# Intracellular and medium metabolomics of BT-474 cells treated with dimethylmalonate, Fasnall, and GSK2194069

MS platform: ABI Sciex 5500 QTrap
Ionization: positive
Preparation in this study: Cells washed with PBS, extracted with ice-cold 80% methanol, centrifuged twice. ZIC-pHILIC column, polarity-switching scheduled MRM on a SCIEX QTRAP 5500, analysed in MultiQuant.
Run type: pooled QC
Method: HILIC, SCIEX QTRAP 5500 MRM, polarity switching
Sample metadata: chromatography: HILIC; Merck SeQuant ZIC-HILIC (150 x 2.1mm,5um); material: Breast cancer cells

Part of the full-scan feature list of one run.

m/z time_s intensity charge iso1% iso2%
86.096 213 5.0e3 - - -
456.800 253 1.3e4 - - -
69.070 262 4.3e6 - - -
86.096 263 5.6e6 - - -
69.070 319 5.9e3 - - -
122.027 368 5.3e4 - - -
90.055 382 6.9e5 - - -
76.039 414 4.0e5 - - -
122.027 459 2.4e4 - - -
60.080 618 2.7e6 - - -
60.080 713 1.1e5 - - -
